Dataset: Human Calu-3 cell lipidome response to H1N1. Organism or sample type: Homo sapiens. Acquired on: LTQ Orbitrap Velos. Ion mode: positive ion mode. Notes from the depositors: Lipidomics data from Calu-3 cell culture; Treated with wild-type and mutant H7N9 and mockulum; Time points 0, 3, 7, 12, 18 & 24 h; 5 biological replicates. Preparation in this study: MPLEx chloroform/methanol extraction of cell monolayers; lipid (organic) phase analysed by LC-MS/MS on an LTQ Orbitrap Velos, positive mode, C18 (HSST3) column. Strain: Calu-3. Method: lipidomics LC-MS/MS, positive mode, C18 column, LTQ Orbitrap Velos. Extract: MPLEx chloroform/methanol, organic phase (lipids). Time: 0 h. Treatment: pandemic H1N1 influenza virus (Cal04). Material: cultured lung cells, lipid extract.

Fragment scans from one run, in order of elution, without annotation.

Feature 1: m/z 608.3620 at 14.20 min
(122.0794 100) (309.2746 35) (550.2127 31) (133.0841 29) (549.2040 20) (568.2264 15) (566.2308 12) (493.1368 11) (608.3625 9) (184.0698 9)

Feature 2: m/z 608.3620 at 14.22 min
(549.3930 100) (565.2808 77) (591.3834 73) (552.3741 48) (550.3478 46) (553.2108 43) (548.2639 40) (590.3423 40) (584.9841 33) (564.5221 28)

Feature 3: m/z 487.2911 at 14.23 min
(375.1668 100) (319.1049 19) (431.2279 15)

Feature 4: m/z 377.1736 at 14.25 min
(321.1111 100) (377.1732 78) (320.1086 36) (265.0489 33) (264.0467 25) (263.0432 6) (319.1037 4) (119.0843 2)

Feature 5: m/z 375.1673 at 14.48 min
(319.1048 100) (375.1669 57) (263.0432 46)

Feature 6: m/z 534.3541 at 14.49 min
(433.2344 100) (377.1727 87) (376.1704 77) (489.2962 45) (432.2311 41) (375.1680 17) (534.3511 8) (431.2249 6) (488.2953 5) (474.8636 3)

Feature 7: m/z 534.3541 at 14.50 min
(489.3368 100) (433.2959 17) (488.3485 16) (432.2478 9) (534.3508 8)

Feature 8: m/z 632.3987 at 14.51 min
(128.1053 100) (146.1155 86) (547.2285 26) (561.2204 16) (133.0842 12) (572.1790 9) (146.9092 9) (532.2668 8) (572.4244 8) (508.2554 8)

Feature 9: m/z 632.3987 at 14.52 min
(614.3992 100) (146.0897 38) (615.4841 27) (547.4523 17) (572.4289 16) (576.2675 15) (543.2738 13) (574.4288 13) (560.4426 7) (596.4913 7)

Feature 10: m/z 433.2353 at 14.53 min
(98.9830 100) (210.9470 11) (208.9503 9) (244.9940 6) (147.1147 4) (377.0865 3) (377.1732 2) (321.0245 2)

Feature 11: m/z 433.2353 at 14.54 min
(377.1699 100) (376.1994 30) (320.8904 17) (322.9104 15) (375.2090 3) (318.9776 2)

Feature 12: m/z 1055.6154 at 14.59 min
(547.3087 100) (999.4851 17) (883.4574 8) (971.0902 8) (732.4471 7) (995.6753 6) (757.5468 6) (553.3621 5) (1036.3221 5) (967.2562 4)

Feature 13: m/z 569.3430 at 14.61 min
(511.3174 100) (510.2578 20) (551.4373 13) (513.3411 13) (560.6790 9) (393.1594 6) (449.2260 5) (552.3416 4) (525.2698 4) (550.5069 4)

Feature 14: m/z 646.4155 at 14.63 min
(646.4211 100) (628.5055 89) (586.1179 67) (160.0923 47) (629.4772 36) (611.4465 29) (555.4748 21) (142.0719 15) (550.2854 14) (243.1732 13)

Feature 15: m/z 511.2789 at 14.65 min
(455.2257 100) (454.2768 50) (493.1478 22) (483.4633 13) (475.2200 10) (213.1775 8) (367.3079 8) (322.1007 6) (265.1618 6) (285.1726 5)

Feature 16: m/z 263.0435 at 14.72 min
(245.2054 100) (179.0943 15) (185.0753 12) (109.1489 11) (189.0588 10) (115.0531 8) (165.0966 8) (181.1663 6) (126.9664 5) (219.2022 4)

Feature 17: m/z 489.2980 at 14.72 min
(377.1729 100) (376.1709 59) (433.2344 17) (321.1115 15) (375.1621 14) (320.1090 12) (432.2321 5) (319.1042 5) (431.2130 3)

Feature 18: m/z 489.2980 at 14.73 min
(433.2516 100) (432.2708 32) (377.2112 10) (376.2593 7) (431.3630 2)

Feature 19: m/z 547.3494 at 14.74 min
(487.3343 100) (488.5276 19) (530.4573 8) (538.5107 6) (529.1174 5) (505.3624 4) (491.1866 3) (338.7260 2) (311.2488 2) (353.7332 2)

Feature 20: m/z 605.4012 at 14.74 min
(95.0843 100) (109.0999 70) (563.2146 53) (97.0999 50) (121.0995 45) (135.1149 44) (549.1616 33) (265.2480 30) (123.1153 29) (111.1153 28)

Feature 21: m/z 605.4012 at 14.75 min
(547.4450 100) (546.3779 36) (265.2998 35) (549.2570 29) (545.3359 29) (562.4072 21) (588.6251 16) (321.3196 15) (542.4799 11) (587.5562 10)

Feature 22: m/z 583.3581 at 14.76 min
(525.2635 100) (565.4982 19) (566.4354 8) (473.3189 6) (449.1597 6) (487.3275 5) (549.2625 5) (574.8978 5) (523.2193 5) (547.3886 4)

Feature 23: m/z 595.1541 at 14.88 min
(539.1671 100) (565.2928 55) (335.2212 37) (483.1121 19) (509.2075 13) (271.2185 13) (279.1759 12) (389.0465 11) (407.0678 10) (449.2676 9)

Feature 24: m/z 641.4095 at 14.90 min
(623.2617 100) (585.2912 96) (624.3665 62) (581.2432 62) (543.3630 58) (596.2401 33) (579.3164 31) (605.2197 31) (531.4047 28) (577.9880 28)

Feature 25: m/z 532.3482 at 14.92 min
(375.1669 100) (431.2282 80) (487.2897 30) (532.3452 5) (319.1047 4)

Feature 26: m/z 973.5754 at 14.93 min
(375.1667 100) (431.2285 38) (319.1049 12) (487.2909 6)

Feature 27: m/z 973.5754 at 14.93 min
(487.2625 100) (375.1184 50) (431.2156 44) (319.0735 12) (263.0821 3) (375.7276 2)

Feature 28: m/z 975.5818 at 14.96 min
(376.1704 100) (375.1685 84) (319.1043 42) (531.2522 41) (377.1734 35) (320.1087 28) (432.2278 12) (431.2255 10) (746.6887 8) (541.8851 8)

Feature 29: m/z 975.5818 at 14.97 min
(488.3005 100) (487.3876 60) (376.2344 54) (432.2614 39) (489.3564 38) (375.1907 35) (431.3138 32) (433.2361 16) (377.2255 16) (931.4760 14)

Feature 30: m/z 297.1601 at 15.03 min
(91.0531 100) (205.0983 54) (193.0984 43) (219.1137 34) (181.0986 25) (129.0683 14) (167.0833 12) (297.1607 7) (105.0686 4) (117.0684 3)

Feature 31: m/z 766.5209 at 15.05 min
(133.0841 100) (291.2278 71) (247.2021 51) (177.1096 21) (121.0631 18) (147.0784 16) (165.0887 15) (131.0683 9) (273.2165 6) (175.0937 6)

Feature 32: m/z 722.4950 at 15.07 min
(133.0841 100) (291.2278 71) (247.2022 55) (177.1095 20) (165.0887 19) (121.0632 17) (147.0783 14) (184.0708 11) (131.0684 11) (273.2177 7)

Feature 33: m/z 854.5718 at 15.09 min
(247.2021 100) (133.0842 87) (291.2278 49) (121.0632 43) (147.0784 27) (149.0938 21) (165.0886 16) (767.4489 13) (135.0786 12) (131.0681 10)

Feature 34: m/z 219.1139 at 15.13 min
(90.9939 100) (141.0493 79) (178.0648 18) (201.2276 14) (191.0888 12) (163.0822 10) (157.0016 9) (177.0159 8) (158.9575 7) (149.0625 7)

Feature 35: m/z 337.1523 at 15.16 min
(319.2111 100) (280.9822 19) (291.1618 18) (301.1967 15) (277.1916 15) (279.2041 12) (302.2092 11) (193.1903 9) (266.2137 9) (309.2462 9)

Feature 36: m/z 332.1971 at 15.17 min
(290.2436 100) (119.0838 24) (248.1966 18) (136.1103 17) (91.0532 12) (240.2651 11) (98.9830 7) (326.9547 5) (264.2441 5) (136.1795 4)

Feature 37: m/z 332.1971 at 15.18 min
(314.2467 100) (290.2878 88) (315.2225 37) (297.1644 31) (219.1461 28) (287.0809 15) (255.3002 14) (249.2054 13) (280.7430 10) (247.0684 8)

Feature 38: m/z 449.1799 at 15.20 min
(117.0085 100) (147.0186 38) (243.0148 23) (165.0288 21) (149.0341 11) (97.0037 8) (159.0184 7) (179.0442 7) (213.0044 7) (211.0485 5)

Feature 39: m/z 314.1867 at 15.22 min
(255.8854 100) (105.0321 97) (91.0530 74) (274.9637 39) (106.0356 32) (219.1150 26) (193.0983 26) (210.0953 22) (138.0882 22) (194.1010 17)

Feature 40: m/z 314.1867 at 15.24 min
(297.1656 100) (219.1759 73) (296.3055 25) (206.1604 9) (254.1721 8) (298.0714 8) (240.1111 7) (227.1247 5) (269.2668 5) (106.0326 4)

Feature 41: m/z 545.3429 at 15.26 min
(527.2620 100) (528.3118 90) (536.3399 57) (485.4201 35) (487.0880 34) (215.0501 28) (502.1125 20) (308.8622 17) (441.1984 15) (397.3122 15)

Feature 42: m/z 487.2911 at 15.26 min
(375.1668 100) (319.1049 20) (431.2281 14)

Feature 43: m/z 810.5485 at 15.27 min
(133.0841 100) (291.2278 67) (247.2021 58) (207.9950 45) (177.1095 17) (121.0631 17) (147.0784 15) (165.0886 15) (603.5253 9) (131.0686 8)

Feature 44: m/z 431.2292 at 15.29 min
(98.9829 100) (208.9500 41) (210.9468 21) (375.1666 10) (320.9145 8) (318.9180 5) (319.1052 3) (413.0700 3)

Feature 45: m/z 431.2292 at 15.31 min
(375.1863 100) (320.9000 92) (318.9034 43) (208.8977 7) (413.1299 5) (210.9035 5)

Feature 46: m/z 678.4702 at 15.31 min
(247.2021 100) (133.0841 95) (291.2276 64) (121.0631 42) (147.0784 30) (165.0887 22) (149.0939 14) (177.1096 10) (163.1096 10) (135.0788 7)

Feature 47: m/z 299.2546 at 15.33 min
(92.0564 100) (91.0531 97) (206.1015 55) (207.1049 45) (221.1202 42) (194.1014 37) (195.1050 29) (220.1167 29) (182.1012 27) (253.1916 21)

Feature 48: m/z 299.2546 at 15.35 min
(221.0419 100) (220.0826 94) (281.2177 25) (199.0690 22) (282.2995 14) (182.1591 13) (219.1386 12) (207.1513 11) (239.0627 11) (141.9824 8)

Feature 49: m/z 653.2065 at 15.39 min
(597.2067 100) (635.4915 34) (636.4200 31) (634.7007 28) (593.1341 17) (644.1659 15) (533.5252 11) (337.2456 10) (609.2471 9) (617.3708 9)

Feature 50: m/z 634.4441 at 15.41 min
(133.0841 100) (291.2277 77) (247.2021 51) (165.0885 27) (177.1095 25) (121.0632 21) (147.0783 12) (209.1140 11) (273.2168 7) (131.0686 6)

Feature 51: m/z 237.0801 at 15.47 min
(195.0332 100) (116.9665 81) (134.9767 11) (237.0801 6) (152.9870 2)

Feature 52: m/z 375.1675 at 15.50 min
(319.1049 100) (375.1669 58) (263.0432 47)

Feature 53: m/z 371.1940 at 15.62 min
(215.0590 100) (159.0142 41) (259.1725 20) (355.2268 17) (329.0302 8) (353.1842 8) (241.0819 7) (315.1633 7) (165.0713 6) (211.0894 5)

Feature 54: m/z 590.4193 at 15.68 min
(133.0841 100) (291.2276 78) (247.2020 46) (165.0885 33) (121.0631 25) (177.1095 24) (147.0784 14) (209.1139 13) (103.0601 12) (549.2086 7)

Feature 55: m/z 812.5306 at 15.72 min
(207.8842 100) (627.5429 94) (605.5889 88) (725.5446 85) (714.6428 50) (795.6260 50) (628.1447 12) (794.3453 10) (645.5582 10) (530.4363 7)

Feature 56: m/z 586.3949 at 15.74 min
(569.4337 100) (568.2595 21) (526.3067 12) (487.3809 10) (570.1790 8) (525.2725 6) (545.2583 5) (527.1321 4) (528.2823 4) (501.3156 4)

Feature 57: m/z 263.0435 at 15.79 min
(245.2042 100) (149.1371 13) (175.0547 12) (205.1880 8) (227.1785 8) (189.1223 7) (177.1215 6) (151.0760 6) (165.2131 6) (184.1097 5)

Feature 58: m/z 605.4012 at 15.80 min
(95.0843 100) (109.0997 66) (97.0998 56) (121.0995 44) (135.1148 41) (265.2481 38) (123.1151 37) (111.1153 24) (149.1300 21) (247.2377 20)

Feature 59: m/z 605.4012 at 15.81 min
(547.3781 100) (546.3926 18) (562.3895 9) (509.4487 6) (267.2575 6) (587.2704 5) (265.1657 5) (588.3223 4) (545.3795 4) (137.1335 3)

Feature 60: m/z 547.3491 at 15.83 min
(530.3945 100) (487.3730 45) (529.4844 10) (280.0367 5) (539.6692 4) (473.3548 4) (528.3370 3) (488.4474 3) (531.0760 3) (411.3253 3)

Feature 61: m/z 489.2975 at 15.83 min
(377.1725 100) (376.1705 61) (320.1084 45) (321.1110 45) (319.1049 14) (375.1646 10) (264.0479 5) (265.0484 4) (433.2362 4) (263.0441 4)

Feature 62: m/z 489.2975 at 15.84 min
(433.2123 100) (432.2109 34) (377.2094 12) (376.2058 6) (433.8633 5)

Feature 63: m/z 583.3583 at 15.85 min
(525.2444 100) (97.0747 38) (543.2413 4) (322.7981 4) (549.1494 4) (473.1359 4) (550.8316 4) (470.7490 4) (580.2075 3)

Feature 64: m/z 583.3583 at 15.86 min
(525.2726 100) (565.3661 24) (527.2238 14) (431.2874 10) (549.1863 9) (473.2069 8) (463.3321 8) (566.3541 7) (523.3718 6) (395.3365 5)

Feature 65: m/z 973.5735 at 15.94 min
(375.1668 100) (431.2287 34) (319.1052 11) (487.2904 6)

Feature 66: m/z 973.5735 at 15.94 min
(487.3463 100) (375.1882 52) (431.2581 49) (319.1140 10) (263.0271 4)

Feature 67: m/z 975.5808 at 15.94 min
(375.1663 100) (376.1705 98) (432.2317 44) (377.1728 35) (431.2278 31) (433.2349 20) (319.1044 13) (320.1083 10) (488.2935 6) (487.2915 3)

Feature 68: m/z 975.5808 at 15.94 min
(488.3079 100) (487.3327 65) (489.3014 62) (376.1506 54) (375.1823 52) (432.2376 51) (431.2475 33) (433.2205 20) (377.1577 19) (320.0850 10)

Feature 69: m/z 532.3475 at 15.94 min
(375.1666 100) (431.2281 60) (487.2895 16) (319.1043 6) (532.3470 2)

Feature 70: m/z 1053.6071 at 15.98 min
(1053.6191 100) (997.5105 30) (567.3834 12) (585.3187 10) (1011.6348 3) (1036.6541 3) (509.2463 1)

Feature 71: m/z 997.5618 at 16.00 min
(510.2747 100) (509.2714 58) (511.2782 44) (511.1006 22) (319.0911 5) (376.1507 5) (431.2129 4) (688.5375 3) (415.1788 3) (647.3655 3)

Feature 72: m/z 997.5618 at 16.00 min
(510.3060 100) (509.3759 52) (511.3535 47) (940.6511 13) (941.8130 11) (970.0566 5) (511.9932 4) (399.2167 3) (979.8135 3) (975.6859 3)

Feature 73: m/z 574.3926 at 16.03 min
(375.1672 100) (431.2286 43) (319.0991 20) (432.2197 9) (293.2489 8) (498.6645 8) (286.1096 8) (393.1449 7) (514.2880 7) (304.0724 6)

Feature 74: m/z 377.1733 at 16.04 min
(321.1107 100) (377.1729 75) (320.1083 34) (265.0485 33) (264.0463 24) (263.0423 6) (319.1029 3)

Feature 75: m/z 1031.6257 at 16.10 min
(975.4282 100) (976.4310 46) (919.3638 33) (920.3577 15) (431.2182 12) (359.1152 9) (432.2246 8) (863.3121 7) (140.8446 7) (226.0032 7)

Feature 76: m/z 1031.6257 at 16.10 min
(975.5348 100) (974.5908 70) (976.5640 42) (1031.6354 25) (919.4742 17) (527.2313 5) (1013.6948 4) (1014.9670 4) (529.3327 4) (918.4443 3)

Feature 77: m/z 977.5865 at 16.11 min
(376.1705 100) (377.1723 90) (375.1651 55) (433.2342 43) (378.1759 43) (432.2318 37) (434.2354 16) (431.2279 9) (379.1790 8) (320.1061 6)

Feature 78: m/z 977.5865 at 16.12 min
(489.3915 100) (488.3922 95) (490.3523 88) (376.1783 62) (377.2460 62) (433.2611 49) (375.2012 46) (432.3522 41) (434.2726 29) (487.3148 28)

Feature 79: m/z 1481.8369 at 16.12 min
(995.7101 100) (1425.9121 43) (939.7871 19) (973.6957 18) (1033.5132 14) (1449.8550 13) (1425.3082 12) (1226.7413 12) (1438.9814 11) (1213.8733 10)

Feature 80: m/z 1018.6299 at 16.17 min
(532.2544 100) (531.2260 94) (532.8599 6) (571.2251 5) (572.2626 3) (694.4358 3) (831.4194 3) (974.5820 3) (956.0527 3) (857.6877 3)

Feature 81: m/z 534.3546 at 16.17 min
(377.1724 100) (376.1698 78) (433.2342 77) (432.2310 34) (489.2955 28) (375.1638 22) (320.1096 4) (321.1075 3) (319.1034 3) (431.2222 2)

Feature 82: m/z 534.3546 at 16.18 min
(489.3288 100) (433.2321 24) (488.3896 14) (432.2980 9)

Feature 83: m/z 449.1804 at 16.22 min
(117.0085 100) (147.0185 36) (243.0147 31) (165.0287 19) (149.0340 12) (179.0441 9) (97.0036 9) (213.0045 9) (159.0180 6) (161.0340 6)

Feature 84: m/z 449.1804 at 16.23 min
(242.9277 100) (417.1970 26) (393.1764 25) (147.0127 9) (431.2906 6) (164.9903 5) (392.1514 4) (313.3452 4) (391.2833 3) (404.4191 3)

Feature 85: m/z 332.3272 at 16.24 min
(332.3266 100) (119.0840 83) (212.2342 31)

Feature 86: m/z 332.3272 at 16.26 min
(212.1849 100) (119.0470 41) (214.2337 3) (290.2989 3)

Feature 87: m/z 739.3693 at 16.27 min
(545.3824 100) (253.0066 24) (681.3047 13) (679.4569 9) (721.5062 8) (702.9189 5) (641.5940 5) (720.7371 4) (321.1066 4) (195.1991 4)

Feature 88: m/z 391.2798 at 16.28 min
(149.0211 100) (161.0337 39) (335.0394 16) (179.0441 11) (193.0980 9) (167.0313 8) (313.1543 4)

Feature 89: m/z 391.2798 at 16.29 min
(279.0786 100) (148.9284 70) (313.1249 66) (335.1082 44) (113.0654 28) (261.0923 27) (373.2920 18) (167.0633 14) (195.0794 11) (161.0370 7)

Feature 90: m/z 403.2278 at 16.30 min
(329.1883 100) (385.3288 29) (357.1204 16) (343.3156 12) (270.0451 11) (361.2457 11) (371.0981 9) (345.2131 9) (273.0806 9) (366.3746 8)

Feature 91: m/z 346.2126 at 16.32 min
(207.0777 100) (311.1882 81) (302.2587 7) (108.1277 6) (328.3123 6) (329.1446 6) (233.1364 5) (117.1365 4) (255.1620 4) (204.1818 3)

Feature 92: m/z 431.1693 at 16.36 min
(375.0962 100) (335.1541 89) (271.1767 30) (319.0121 21) (279.0415 14) (241.1435 11) (215.0462 11) (320.8983 9) (353.2897 7) (243.1272 5)

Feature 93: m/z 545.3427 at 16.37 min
(485.1894 100) (527.4080 81) (526.4295 59) (184.1182 52) (537.0704 14) (528.5953 12) (469.4941 10) (500.4229 9) (487.3451 8) (457.3064 7)

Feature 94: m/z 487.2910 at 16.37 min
(375.1668 100) (319.1047 19) (431.2283 13) (135.0187 3)

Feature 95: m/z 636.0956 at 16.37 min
(133.0840 100) (134.0873 33) (292.2312 32) (291.2291 27) (580.2188 20) (247.2015 19) (177.1092 18) (375.1533 17) (165.0884 15) (248.2051 12)

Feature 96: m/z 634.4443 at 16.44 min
(133.0841 100) (291.2278 67) (247.2021 42) (165.0886 24) (177.1096 21) (121.0632 21) (147.0784 12) (209.1140 9) (273.2172 7) (149.0941 7)

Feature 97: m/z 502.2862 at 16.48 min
(361.2539 100) (485.3389 50) (484.3403 12)

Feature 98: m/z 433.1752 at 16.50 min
(433.1781 100) (98.9830 31) (210.9470 8) (377.0856 7) (208.9502 6) (117.0084 2) (321.0247 2) (244.9935 2) (320.9160 1) (322.9117 1)

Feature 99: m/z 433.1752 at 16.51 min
(320.9154 100) (322.8976 67) (415.1751 61) (377.1474 33) (309.1624 25) (104.9733 19) (337.2608 17) (318.9415 16) (376.1888 8) (273.2597 7)

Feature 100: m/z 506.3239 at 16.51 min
(377.1715 100) (433.2338 77) (376.1697 59) (108.0431 34) (489.2906 17) (432.2325 17) (463.9969 13) (347.8925 12) (283.7756 12) (163.1447 12)
